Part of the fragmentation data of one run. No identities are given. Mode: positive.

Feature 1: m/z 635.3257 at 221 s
163.1104 -> 2
219.1721 -> 3
223.0500 -> 1
241.1941 -> 1
271.1996 -> 1
271.2147 -> 1
279.1096 -> 1
305.0367 -> 1
335.1671 -> 1
361.0853 -> 1
411.0840 -> 1
467.1310 -> 4
467.1557 -> 2
523.2026 -> 13
579.2617 -> 20
618.4411 -> 1
633.3135 -> 1
635.3217 -> 100

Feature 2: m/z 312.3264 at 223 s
57.0732 -> 2
69.0713 -> 1
81.0775 -> 1
88.0777 -> 1
109.0628 -> 1
127.0833 -> 2
129.0687 -> 2
221.1125 -> 5
239.1517 -> 2
242.2447 -> 1
256.2446 -> 1
256.2662 -> 7
267.2261 -> 2
295.1184 -> 2
295.1848 -> 7
295.2138 -> 3
312.3261 -> 100

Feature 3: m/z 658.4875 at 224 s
133.0660 -> 1
177.0903 -> 14
380.2821 -> 3
459.2605 -> 8
467.3676 -> 1
598.2229 -> 1
617.1666 -> 1
623.4281 -> 1
623.4807 -> 1
641.3885 -> 3
641.4561 -> 1
656.3869 -> 2
658.4900 -> 100

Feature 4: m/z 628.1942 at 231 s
73.0479 -> 2
149.0448 -> 1
207.0312 -> 5
223.0621 -> 26
241.0735 -> 3
266.9989 -> 14
268.9781 -> 1
281.0509 -> 16
297.0820 -> 8
341.0176 -> 16
355.0694 -> 81
371.1017 -> 100
389.1131 -> 2
429.0881 -> 15
445.1196 -> 26
593.1573 -> 9
611.1661 -> 7
628.1934 -> 82

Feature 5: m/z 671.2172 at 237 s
59.0631 -> 11
60.0581 -> 1
219.1760 -> 2
220.1728 -> 1
281.1716 -> 1
301.1331 -> 1
301.1400 -> 6
392.0520 -> 1
393.2841 -> 5
393.3036 -> 13
413.2798 -> 1
415.2663 -> 1
444.8686 -> 1
504.3990 -> 1
564.9962 -> 1
565.0565 -> 2
582.9766 -> 1
610.9034 -> 1
611.0378 -> 4
611.0922 -> 2
611.1354 -> 2
611.2157 -> 2
611.2872 -> 1
627.0295 -> 4
627.1179 -> 1
627.2062 -> 1
654.2847 -> 4
671.2222 -> 100

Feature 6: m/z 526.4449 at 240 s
59.0622 -> 1
88.1132 -> 44
102.1274 -> 2
121.1011 -> 1
133.0860 -> 1
136.0836 -> 1
165.1684 -> 1
327.2040 -> 4
365.1487 -> 2
383.1432 -> 3
385.2733 -> 5
385.3856 -> 1
395.3548 -> 1
413.2677 -> 8
415.0438 -> 1
455.3914 -> 1
459.3668 -> 2
473.3945 -> 2
473.4210 -> 4
473.4796 -> 1
477.3954 -> 4
485.2624 -> 1
491.2191 -> 1
491.3849 -> 1
491.4113 -> 3
491.4455 -> 2
491.4537 -> 2
508.3970 -> 6
508.4142 -> 1
508.4379 -> 1
509.3724 -> 1
509.3990 -> 4
509.4307 -> 1
509.4484 -> 4
524.7733 -> 1
526.4468 -> 100

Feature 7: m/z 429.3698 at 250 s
59.0624 -> 64
88.1094 -> 2
165.0925 -> 5
383.3331 -> 5
394.3754 -> 5
412.3479 -> 1
412.3752 -> 6
429.3698 -> 100

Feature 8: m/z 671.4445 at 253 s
59.0617 -> 1
219.1748 -> 2
301.1426 -> 12
393.2977 -> 100
567.2158 -> 2
581.3490 -> 3
598.2321 -> 1
611.2146 -> 1
611.2610 -> 3
627.5139 -> 8
654.2991 -> 5
654.3260 -> 4
671.4422 -> 50

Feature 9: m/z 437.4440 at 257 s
59.0597 -> 2
59.0644 -> 4
71.0880 -> 3
88.1126 -> 33
107.0891 -> 3
109.1053 -> 3
113.1319 -> 2
149.0197 -> 9
149.0280 -> 6
150.0274 -> 6
167.0350 -> 7
217.0520 -> 11
261.0447 -> 20
279.1648 -> 2
280.1632 -> 2
304.8977 -> 3
350.3512 -> 11
361.3451 -> 3
377.0681 -> 6
377.1275 -> 100
377.1574 -> 3
377.2045 -> 15
377.2397 -> 3
377.2712 -> 4
378.1164 -> 2
392.2668 -> 3
392.2930 -> 14
395.1409 -> 6
405.3389 -> 4
405.3700 -> 7
419.3146 -> 6
419.3843 -> 10
420.2979 -> 9
420.3264 -> 8
437.4405 -> 32

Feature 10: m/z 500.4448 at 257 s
59.0609 -> 15
60.0647 -> 4
88.1150 -> 33
102.1292 -> 32
107.0868 -> 6
109.0927 -> 6
196.9679 -> 6
253.2257 -> 17
309.2792 -> 68
373.3543 -> 5
374.9605 -> 32
377.3521 -> 43
391.3752 -> 16
401.3505 -> 44
413.2912 -> 6
415.2921 -> 22
419.3489 -> 39
419.3663 -> 11
423.3898 -> 23
433.3661 -> 48
440.3151 -> 17
447.3817 -> 23
451.3739 -> 100
451.4141 -> 52
465.2717 -> 26
465.2845 -> 6
465.3527 -> 30
465.3923 -> 18
465.4230 -> 63
482.2787 -> 12
483.2932 -> 42
483.3554 -> 20
483.3642 -> 30
483.4012 -> 64
483.4498 -> 38

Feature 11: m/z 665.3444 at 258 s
59.0625 -> 1
88.1107 -> 1
119.0861 -> 10
128.9546 -> 1
133.0638 -> 6
195.1116 -> 2
195.1260 -> 1
220.1199 -> 1
235.1450 -> 5
237.1628 -> 19
251.1443 -> 1
275.1234 -> 1
279.1242 -> 5
307.1071 -> 1
307.1221 -> 2
369.2246 -> 1
395.1861 -> 2
411.1633 -> 3
411.1821 -> 1
411.1955 -> 3
413.1888 -> 1
413.2095 -> 1
413.2697 -> 1
429.1704 -> 1
429.1856 -> 4
441.1822 -> 1
441.1939 -> 4
531.2776 -> 7
545.2245 -> 2
545.2553 -> 1
545.2784 -> 1
605.0133 -> 1
605.0394 -> 1
605.2147 -> 1
605.3939 -> 2
665.3427 -> 100

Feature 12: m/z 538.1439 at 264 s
190.9995 -> 4
207.0316 -> 31
209.0126 -> 2
223.0636 -> 90
225.0361 -> 2
281.0509 -> 100
282.0547 -> 2
283.0402 -> 2
297.0793 -> 19
299.0623 -> 18
301.1449 -> 2
341.0146 -> 4
341.0272 -> 1
371.8451 -> 1
397.3769 -> 4
415.0412 -> 11
475.8285 -> 2
475.9424 -> 2
478.0787 -> 2
480.2445 -> 2
480.2811 -> 6
497.1677 -> 1
503.1051 -> 2
503.1229 -> 8
521.1147 -> 51
538.1509 -> 68

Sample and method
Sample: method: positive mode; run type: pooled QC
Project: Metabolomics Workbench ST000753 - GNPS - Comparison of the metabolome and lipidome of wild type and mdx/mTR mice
